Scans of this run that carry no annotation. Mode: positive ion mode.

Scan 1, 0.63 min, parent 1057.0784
136.0724 57
355.2825 35
389.9305 15
539.4048 41
656.2523 33
675.8735 29
714.0618 34
782.6020 22
824.3635 56
826.6223 34
828.9300 5
843.5661 34
862.5514 39
863.9490 15
918.2339 38
944.0006 100
945.0113 46

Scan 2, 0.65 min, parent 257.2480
95.8720 26
102.9271 26
120.9416 27
134.9596 100
135.8862 41
150.9472 20
152.9713 36
156.8879 29
167.9221 39
171.1042 69
178.0542 38
185.9261 31
196.9567 31
197.9692 48
234.9541 28

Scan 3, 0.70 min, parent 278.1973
111.0695 61
140.8776 52
152.0715 49
196.0275 40
203.0332 54
209.1274 67
219.2163 16
227.0919 60
230.9200 66
234.9570 51
236.1452 64
239.0782 100
242.0324 64
270.1814 42
275.7650 28
276.2675 55

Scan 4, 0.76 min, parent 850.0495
175.9861 33
217.0969 26
248.9113 26
249.9014 27
299.9098 24
299.9339 21
300.8895 24
304.7964 28
353.6822 20
399.0380 24
402.0733 28
474.7514 28
523.9530 32
541.7739 30
563.9833 23
564.9764 21
583.7645 23
645.8667 22
655.9818 30
675.9802 29
695.9850 33
782.8187 21
808.0007 100
808.9959 21
809.0406 20
809.9688 24
811.1078 20
817.0363 19

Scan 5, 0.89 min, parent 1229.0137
107.9687 49
168.9656 60
288.9171 40
525.3113 25
733.9289 30
740.9226 30
744.3450 15
751.9010 5
805.7145 17
813.5637 35
833.6864 52
845.0111 26
853.9677 51
855.7542 25
857.9098 35
862.6675 32
865.6162 42
867.3328 30
960.0043 23
970.1443 28
982.0023 43
986.0082 55
1097.0544 34
1097.9666 19
1207.5676 32
1209.1173 27
1221.8015 32
1229.0031 100

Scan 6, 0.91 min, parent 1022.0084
101.0057 13
386.1545 8
488.8528 14
526.4978 17
528.5092 13
530.0247 22
541.7874 13
587.0193 9
612.7121 5
627.0326 17
628.1295 10
675.1433 8
695.0691 7
776.1002 14
790.9862 15
793.3445 17
849.8835 13
883.8224 7
943.1510 6
943.2794 16
943.9952 100
944.0925 6
944.9731 8
945.0052 29
945.3711 9
945.9832 13
949.9970 12
1008.0054 20

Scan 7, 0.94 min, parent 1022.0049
289.7497 17
385.9471 28
420.8037 27
499.1018 20
519.4700 21
528.4860 18
532.2353 10
538.8170 21
565.9269 19
581.1219 16
603.9103 14
637.7782 19
644.0817 17
733.5886 20
761.6682 25
764.7032 22
785.7496 19
893.8023 17
905.0658 12
925.8229 5
931.3967 24
943.9915 100
944.1043 18
944.9946 54
1001.9603 25

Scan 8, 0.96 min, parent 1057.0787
114.1046 26
135.0244 22
136.0724 100
545.6996 22
552.7568 23
649.8327 18
666.0002 18
688.1025 19
783.9879 21
790.6615 26
800.6095 7
806.3074 5
807.9586 25
880.9904 21
919.5177 26
921.9999 8
923.9832 25
944.0010 85
944.0802 15
944.8937 25
944.9919 48
945.0502 22
947.0791 11
995.9470 17
1023.7564 22

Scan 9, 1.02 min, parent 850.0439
175.9885 18
236.9655 23
245.9307 18
318.9352 17
339.9389 19
344.9368 25
391.9212 17
430.0072 20
431.9450 18
434.9492 17
442.0007 17
544.9374 17
548.7213 18
577.6440 16
589.9209 23
606.1576 17
613.8851 17
655.9811 38
675.9999 27
676.9700 22
677.0114 23
682.3766 18
695.9980 17
696.9855 21
790.0180 21
807.9998 100
808.9960 47
811.0050 18

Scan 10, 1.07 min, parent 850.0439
141.9830 10
199.9877 11
336.9186 9
339.9796 10
343.7442 11
349.9863 11
389.4314 15
403.2675 10
460.9287 10
523.9257 12
563.9597 18
583.9809 7
592.9030 6
651.1328 10
655.9614 11
675.9857 12
676.9758 9
695.9829 13
727.5805 14
771.3618 11
784.7634 9
802.5148 8
807.9969 100
808.4345 8
809.0097 15
810.6487 9
811.7427 8
813.5981 11

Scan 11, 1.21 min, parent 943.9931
164.9154 18
216.9297 13
228.0344 18
329.2506 15
395.4795 30
416.4346 22
442.9136 10
498.4843 14
537.7877 11
579.8516 21
584.7986 25
675.8832 9
697.9478 13
939.3228 14
941.9415 28
943.9922 100

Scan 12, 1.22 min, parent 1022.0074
162.2122 5
398.8351 32
554.8038 39
569.7595 26
648.6717 27
677.9857 39
688.7921 36
757.1823 26
769.6101 45
807.2405 28
812.7861 34
813.3934 35
830.3050 15
840.5967 26
881.9480 26
921.9750 42
932.3452 13
943.9924 100
944.0574 63
944.9923 42
946.0324 23
957.4714 19
1005.9720 24

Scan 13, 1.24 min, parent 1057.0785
136.0758 64
478.8624 35
510.8871 25
517.7162 26
530.8728 18
589.7954 24
642.1338 36
647.8860 16
685.7604 11
686.1045 14
687.0901 6
728.6810 25
759.6595 10
770.8472 17
774.6759 25
782.0667 29
797.3467 20
822.8090 24
831.8368 24
840.6715 24
877.7326 10
943.5790 20
943.9904 100
944.9883 48
993.9696 12

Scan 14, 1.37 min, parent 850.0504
175.9889 18
216.9062 20
230.9321 17
238.9643 13
262.9772 15
328.9760 26
329.9840 13
411.9424 14
431.9368 25
440.6586 13
471.9451 15
472.9314 12
523.1055 15
544.9746 12
563.9686 16
594.7407 14
619.6634 15
633.7537 14
655.9711 18
675.9709 11
676.9721 13
694.0410 15
696.0002 18
740.3102 18
786.3805 12
808.0076 100
809.0064 35
812.9220 12

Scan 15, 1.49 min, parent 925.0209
247.9378 2
321.9324 4
411.9402 2
431.9490 2
433.9439 3
453.9575 5
565.9634 7
657.9662 3
677.9698 10
678.9800 3
789.9836 9
790.9901 3
922.0115 100
923.0071 29

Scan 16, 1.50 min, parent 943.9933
126.8941 100
302.8914 78
332.8825 45
442.4987 75
480.9899 53
616.7385 49
694.7225 53
696.2341 94
745.0668 65
810.3757 35
838.3412 33
901.9489 78
940.4996 45

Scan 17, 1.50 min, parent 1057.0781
114.1046 18
136.0735 31
137.0765 23
138.0803 22
244.9173 19
431.4859 21
437.4223 18
457.4863 13
462.3607 8
508.8376 19
518.5042 30
520.7772 14
635.7843 23
721.0500 12
737.0103 13
792.6716 18
826.8898 24
845.9421 19
852.2056 11
867.8128 24
886.0007 28
895.2845 14
897.2032 19
926.4952 10
943.9927 100
944.6793 7
944.9724 19
993.9062 11

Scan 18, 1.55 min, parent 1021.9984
101.0057 24
528.5320 13
532.7454 10
534.7640 29
543.9344 32
595.6438 36
645.8561 13
683.0996 25
703.1416 25
726.6246 10
779.9974 18
793.0194 18
826.7013 8
873.9745 19
895.6125 20
898.1339 13
942.2404 22
943.9896 100
944.9931 28
945.0590 16
945.9967 23
946.9628 14
949.6166 21
987.8796 15
1021.9932 14

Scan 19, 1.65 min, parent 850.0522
212.9178 14
221.9596 19
301.2037 15
339.9319 15
350.9476 14
391.9373 16
428.7373 20
476.1662 16
488.9720 24
499.9253 18
510.9003 20
523.9553 14
542.0703 14
543.9626 15
551.9901 15
594.0229 18
607.8007 17
613.2546 32
664.7429 13
675.9611 22
676.0073 16
681.2599 22
693.9576 17
808.0122 100
808.2307 23
808.9901 14
809.9618 15
809.9929 16

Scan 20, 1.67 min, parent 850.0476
99.8927 32
175.0052 23
236.9474 32
244.9300 21
282.3480 30
327.9446 42
339.9392 39
348.9749 23
431.9454 48
436.9317 32
462.0018 27
471.9627 26
543.9579 26
544.8774 21
546.8258 23
563.9628 36
572.4899 26
575.7327 25
581.7032 26
655.9307 28
676.9964 24
691.7049 26
695.9828 26
703.5908 28
800.6889 22
807.9530 71
808.0028 100
808.9967 24

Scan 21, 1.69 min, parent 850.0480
156.0014 24
175.9964 25
245.9369 17
253.1777 22
299.9267 19
301.9638 28
316.8769 18
337.0352 17
348.9851 24
359.0085 20
469.0137 18
472.9616 17
482.9868 29
544.9420 22
563.9590 19
578.6393 18
584.9282 20
599.8041 21
619.0490 21
636.9694 22
653.2109 29
675.9876 20
693.9464 23
807.9244 18
807.9966 100
808.1564 22
809.0067 46
819.0335 19

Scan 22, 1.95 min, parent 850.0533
157.0821 18
245.0824 15
247.9291 16
258.9645 23
276.9526 18
328.9615 16
359.9404 24
384.9819 21
431.9449 14
440.9510 19
523.9569 22
563.9401 16
581.1459 16
581.1939 17
603.0400 23
604.9966 17
605.7312 21
636.9944 16
639.7451 15
675.9799 16
681.3994 15
682.6157 18
694.9849 16
772.1183 20
773.1805 20
808.0029 100
808.2808 21
809.0028 45

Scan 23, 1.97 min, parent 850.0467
210.9214 19
248.9205 19
268.9167 26
288.9001 23
320.9145 14
359.2169 17
388.9913 18
431.9556 21
440.9803 17
451.9546 36
473.8061 19
544.9746 19
548.9451 17
563.9497 18
582.7737 15
635.9602 19
638.0297 15
648.9299 14
655.9608 10
675.9683 17
676.0020 32
693.9832 15
697.7925 19
807.9959 100
808.8300 23
809.0042 25
830.0753 10
837.4658 15

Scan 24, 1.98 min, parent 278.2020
103.0522 53
107.0750 38
108.9324 5
111.0654 54
126.9884 36
134.0940 27
152.1048 73
196.0358 100
196.9314 34
216.9414 26
234.9508 35
261.9099 27

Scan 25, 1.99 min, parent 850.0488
161.0229 19
243.9372 23
299.9233 18
300.8788 15
381.9187 19
391.9330 19
411.9504 15
412.8154 17
436.9439 15
445.7579 16
471.8283 20
482.0033 18
519.2207 23
543.9684 28
552.0037 18
563.9355 17
591.9288 16
601.7555 16
625.2596 17
635.9602 16
675.9700 16
675.9892 16
695.9824 15
746.7304 16
808.0003 100
809.0021 28
810.0248 16
810.3930 18

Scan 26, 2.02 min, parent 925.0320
247.9357 2
321.9260 4
341.9340 3
454.9294 2
545.9727 2
565.9698 5
655.9841 2
657.9769 4
677.9774 9
678.9742 2
789.9938 15
790.9892 5
922.0112 100
923.0135 31

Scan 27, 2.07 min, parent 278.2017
111.0691 100
132.0895 57
137.0836 53
149.0166 43
151.1012 32
152.9515 38
172.9208 43
183.9124 28
208.9375 48
220.1751 47
221.1271 34
239.0721 28

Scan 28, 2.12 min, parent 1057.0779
136.0745 37
137.0789 21
301.2174 19
327.1449 24
440.0949 18
535.9799 16
560.7499 19
706.6771 9
763.9225 7
771.6931 8
777.2153 13
789.6212 11
789.9991 15
823.6829 14
825.5803 19
841.7108 10
915.1537 8
927.5383 8
942.7907 9
943.9909 100
944.0955 15
944.9969 24
947.0127 14
968.7129 6
985.9855 6
995.9474 13
1039.9509 15
1054.8820 14

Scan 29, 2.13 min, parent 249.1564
64.0662 38
136.0728 100
152.9662 38
176.0071 33
206.0534 56
208.9404 27
227.1879 12

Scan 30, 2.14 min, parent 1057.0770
117.1586 21
136.0761 100
154.0734 22
290.6924 17
296.2773 14
345.0735 23
636.8538 15
766.4105 9
778.0472 13
820.6177 19
871.8279 14
875.9288 7
909.7663 17
922.9668 11
923.0151 20
923.6260 6
924.4730 13
943.9839 100
944.1261 24
945.0093 67
945.3707 13
945.4197 8
949.3710 20
969.5238 6
972.2836 21
995.9278 16
1033.0044 15
1035.7834 16

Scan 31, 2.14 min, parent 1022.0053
100.0060 34
101.0076 33
185.0828 23
252.8231 24
370.7834 22
413.2723 29
430.3291 24
510.9049 42
511.8906 37
554.9300 22
651.6908 19
693.8048 22
762.6078 11
838.6006 16
849.8890 20
922.0358 15
924.0434 32
943.6702 28
943.9821 100
944.9960 58
946.0011 18
950.2788 5
989.9823 29
1006.9752 19
1007.8723 16

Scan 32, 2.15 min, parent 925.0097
247.9312 2
321.9268 7
330.9629 2
341.9373 3
431.9554 3
433.9366 2
453.9467 2
543.9667 2
563.9706 2
565.9586 8
675.9861 2
677.9777 8
678.0288 3
678.9778 2
789.9994 10
808.0337 2
920.9047 2
922.0081 100
922.1664 3
923.0103 41

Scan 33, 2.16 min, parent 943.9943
107.9665 21
152.0493 26
189.0488 18
191.8339 10
284.8911 19
300.1678 16
306.8738 21
361.1997 18
395.0200 18
451.5034 30
494.9617 19
503.9018 15
509.9154 14
526.8719 12
600.6277 9
658.2102 14
677.9744 12
685.5982 19
696.1761 14
734.6776 22
740.9163 13
745.7620 17
822.4371 14
830.9923 15
832.2148 17
901.9963 15
922.0233 11
943.9982 100

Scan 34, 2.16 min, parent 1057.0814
85.8989 12
108.8430 12
114.1045 18
136.0748 30
136.0949 19
247.1211 14
266.9326 10
341.7796 20
415.0746 10
569.0891 13
575.9276 10
602.5267 13
656.6843 10
774.7527 17
796.2841 9
796.8345 9
869.8364 10
925.8347 9
931.5360 13
943.9965 100
944.9854 20
945.9963 9
946.0680 13
947.0355 9
948.1567 11
953.5882 12
995.9650 14
1039.9111 12

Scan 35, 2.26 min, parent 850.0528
102.9775 34
175.9860 21
176.0071 15
322.0710 32
411.8699 31
432.9925 24
439.9823 35
451.9567 24
461.8307 27
466.1607 28
481.8638 19
492.2650 19
524.0531 33
543.9467 42
543.9835 30
564.9573 19
583.9635 33
592.0212 20
635.9656 20
636.9900 20
655.9717 28
675.9610 17
682.7932 23
693.9942 19
808.0073 100
808.1061 31
808.9772 18
808.9888 26

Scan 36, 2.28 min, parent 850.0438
164.9639 14
173.9929 27
245.9620 22
319.9338 19
339.8473 14
404.9355 23
419.7879 27
432.9219 19
440.9930 25
451.9437 18
496.8059 24
514.9033 25
515.9335 23
543.9631 20
573.0707 15
586.6770 25
592.0257 24
655.3952 22
671.2548 23
675.9675 20
693.9991 15
722.1197 27
743.9539 26
770.9798 16
788.9836 18
808.0062 100
808.9490 22
809.0037 16

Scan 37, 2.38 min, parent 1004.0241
218.9600 30
404.7834 23
441.2815 17
536.7819 30
557.0281 18
602.8596 22
630.7761 26
705.9999 16
728.8906 20
736.0277 22
751.0061 21
834.5830 4
857.6590 15
931.7679 16
935.2097 13
943.7869 17
943.9821 100
944.0484 20
945.2427 13
947.7778 33

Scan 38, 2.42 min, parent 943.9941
156.9449 35
386.4710 32
432.7972 23
451.9729 32
458.9815 20
498.4993 44
545.9550 32
565.8887 32
595.5995 50
615.6068 22
623.6625 32
644.7179 15
657.9651 50
662.9060 16
679.6337 6
707.0730 19
807.7598 16
825.3334 32
847.9285 17
899.6904 46
902.0182 30
928.4283 22
934.1437 11
943.9913 100

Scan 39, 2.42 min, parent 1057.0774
136.0738 33
137.0252 19
137.0741 43
138.9751 6
139.0479 37
150.0362 47
345.8946 20
432.3708 42
581.6015 42
587.4673 36
676.0014 19
710.3475 18
772.0184 19
781.4425 20
786.6756 36
812.1837 22
828.6874 24
922.0233 42
934.2350 20
940.3405 38
943.9978 100
944.3484 37
944.9387 31
944.9838 55
949.2171 25
1014.9039 31
1049.9219 14

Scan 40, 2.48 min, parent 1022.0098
320.9072 22
384.1855 31
516.7698 24
519.4971 30
561.1548 4
576.8738 23
635.3276 27
756.9569 22
782.0159 25
929.6297 17
939.5658 15
941.4824 18
943.9805 100
944.6606 17
945.0092 27
946.7968 11
952.3411 26
953.4224 17
956.6208 14
983.9232 23
1003.9014 18

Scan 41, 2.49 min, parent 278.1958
95.1231 7
111.0711 100
127.0512 37
129.0760 75
134.9481 63
135.0799 38
146.9610 63
149.0214 75
150.1095 66
152.1010 43
159.0766 57
194.0291 59
210.2543 68
216.9385 54
226.0493 59
236.9380 81
264.9529 37
267.1215 54

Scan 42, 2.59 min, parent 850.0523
175.9937 14
182.9714 14
184.9610 12
245.8994 13
246.8678 20
298.9279 16
299.9266 11
320.9179 9
328.0452 17
344.7704 9
359.9489 14
360.8595 15
431.9449 12
449.9739 15
471.9362 11
487.3355 13
542.8067 11
579.8751 13
583.9801 9
588.8093 11
607.9570 13
656.0166 9
659.7227 9
675.9775 10
805.8098 17
808.0043 100
808.9842 22
809.0295 17

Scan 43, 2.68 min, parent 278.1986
46.0130 11
56.9747 9
80.8832 11
95.1037 11
103.0542 17
104.0588 12
106.8568 15
111.0254 15
111.0699 100
136.0787 10
138.0944 12
141.1055 12
149.0214 11
150.0929 13
150.9152 11
151.1006 15
152.1005 12
153.9598 10
187.8168 11
209.0985 10
209.1226 9
213.9178 9
229.1630 8
236.1329 10
248.1956 9
262.1708 13
263.1739 21
276.1913 12

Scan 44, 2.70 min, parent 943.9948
150.9690 33
154.9888 34
243.9402 54
277.9339 29
289.7972 36
395.4832 33
419.8571 15
433.9825 39
453.1375 38
462.3308 12
507.4916 48
531.7441 29
535.1182 48
539.2329 24
571.5944 17
574.6867 31
605.9026 25
690.9297 23
710.9421 22
735.4227 13
737.7940 34
759.6866 38
789.9981 51
794.2302 12
842.6516 23
901.9849 25
921.9875 21
943.9843 100

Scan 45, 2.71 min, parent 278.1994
104.0568 23
110.9022 25
111.0680 100
112.0706 12
112.1064 13
120.0478 25
125.9364 24
134.1085 25
135.1099 14
136.0784 15
137.0841 18
150.0923 13
151.0998 25
152.1090 20
165.2068 13
174.9945 15
182.1620 18
196.0386 12
209.1294 33
216.9384 16
220.8813 21
231.1740 16
233.1543 19
234.1796 12
236.1424 16
258.8844 14
263.1732 16
264.1694 15

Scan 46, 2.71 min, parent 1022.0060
103.0037 34
362.9344 32
377.9925 47
408.2463 30
413.2440 61
438.8680 43
517.8246 38
519.4836 47
530.7946 31
552.2935 37
607.2752 51
663.6958 26
665.7586 33
667.6703 27
681.0306 31
718.0337 22
738.3510 30
752.2989 23
772.7987 36
782.9960 39
911.2256 24
939.0049 43
941.2445 28
944.0108 100
944.7589 29
944.9577 26
945.0035 56
945.9950 31

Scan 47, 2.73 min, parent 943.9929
133.9833 64
302.0503 75
302.9122 83
316.8592 53
360.8936 100
416.3328 42
419.4861 49
465.2240 64
489.9799 86
498.9996 49
499.0574 42
517.7341 58
517.8564 47
589.1380 51
594.7017 68
595.0998 58
621.8302 69
624.7719 58
657.9808 53
681.7165 51
682.6522 69
695.7985 64
729.7772 47
756.6233 59
816.2449 54
865.1063 80
901.9862 64
902.9236 51

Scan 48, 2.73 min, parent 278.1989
98.0985 27
102.0827 27
103.0544 30
111.0671 100
112.0685 25
112.1095 22
112.8981 23
120.0784 25
126.8987 21
136.0764 30
137.0835 24
138.0804 22
140.1273 34
141.8264 24
142.1133 27
149.0748 23
150.0826 30
151.1011 26
155.0954 33
166.1239 21
177.1363 21
199.0176 24
220.1248 24
234.9569 22
240.8787 21
262.1644 28
270.1813 40
278.1984 43

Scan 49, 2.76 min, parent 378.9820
116.1075 17
120.8801 19
138.0009 15
157.9539 11
181.9552 13
182.9747 23
183.8124 5
184.9647 19
208.1183 17
224.8658 11
236.2247 24
242.0911 15
253.8400 18
255.3103 13
261.8906 41
262.9004 13
263.8858 98
264.0207 15
264.8907 16
265.8823 100
266.0977 5
279.1330 19
286.9278 21
294.2152 17
295.1821 13
300.1715 16
313.2053 19

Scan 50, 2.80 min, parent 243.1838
60.9989 15
95.0843 7
97.9980 17
102.0914 100
103.0906 6
105.0132 15
119.0317 14
121.0991 16
123.1164 35
128.1078 27
167.0693 16
170.0928 20
174.0060 21
196.1139 12
230.9321 18

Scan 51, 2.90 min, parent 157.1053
94.0874 10
95.0623 18
95.9810 8
103.0542 13
104.0484 15
105.0535 10
106.0588 8
107.0482 12
108.0424 13
114.0876 10
117.0599 17
118.0435 11
118.0642 17
120.0455 100
121.0530 16
121.0791 69
122.0778 9
123.0672 11
132.0633 10
132.0830 10
133.0571 18
134.0577 17
136.0775 13
142.0659 9
146.0621 10
147.0961 9
148.0736 9
150.0925 10

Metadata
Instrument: maXis
This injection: extract: methanol; run type: standard; dose: 10 µM
Data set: NIH Pharmacologically Active Library
